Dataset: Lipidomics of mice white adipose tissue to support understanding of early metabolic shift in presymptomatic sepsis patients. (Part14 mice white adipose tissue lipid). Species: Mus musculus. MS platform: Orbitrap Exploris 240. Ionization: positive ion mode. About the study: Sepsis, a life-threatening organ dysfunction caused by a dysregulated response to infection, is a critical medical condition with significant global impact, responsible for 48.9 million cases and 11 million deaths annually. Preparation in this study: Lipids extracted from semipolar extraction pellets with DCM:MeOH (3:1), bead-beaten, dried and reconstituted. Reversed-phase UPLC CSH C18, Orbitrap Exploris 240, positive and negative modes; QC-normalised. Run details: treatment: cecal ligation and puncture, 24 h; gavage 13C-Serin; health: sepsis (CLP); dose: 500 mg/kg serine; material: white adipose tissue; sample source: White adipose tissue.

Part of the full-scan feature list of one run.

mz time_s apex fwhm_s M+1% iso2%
878.521 461 3.0e5 10 - -
986.532 461 2.9e5 8 - -
368.425 461 2.8e5 11 - -
797.161 462 2.6e6 8 70 70
835.604 462 8.1e5 10 - -
781.055 462 7.8e5 6 - -
769.556 462 7.6e5 7 132 -
360.363 462 6.3e5 107 - -
802.245 462 4.9e5 8 - -
942.527 462 4.8e5 10 68 -
1156.322 462 4.8e5 5 127 -
1183.834 462 4.1e5 5 - -
747.188 462 3.4e5 12 - -
911.510 462 3.1e5 10 - -
818.278 462 3.6e6 10 71 59
783.186 462 1.3e6 9 54 28
759.502 462 1.1e6 8 - -
686.181 462 6.6e5 7 47 40
831.658 462 6.0e5 6 49 -
711.203 462 4.8e5 5 52 -
1149.345 462 3.7e5 5 - -
846.538 462 3.6e5 8 - -
975.499 462 3.5e5 8 - -
720.551 462 3.2e5 8 - -
907.515 462 3.0e5 9 - -
971.476 462 3.0e5 5 96 -
1198.810 462 2.8e5 4 - -
781.187 463 2.3e6 8 - -
777.540 463 9.9e5 7 70 -
398.762 463 9.6e5 8 42 -
203.086 463 9.2e5 9 - -
816.620 463 6.7e5 8 - -
917.545 463 6.4e5 10 66 -
1148.842 463 6.0e5 6 - -
815.555 463 5.0e5 6 - -
790.248 463 4.6e5 8 76 -
834.296 463 4.5e5 6 - -
1182.334 463 4.4e5 6 153 -
842.522 463 1.6e6 9 52 23
834.600 463 1.1e6 22 - -
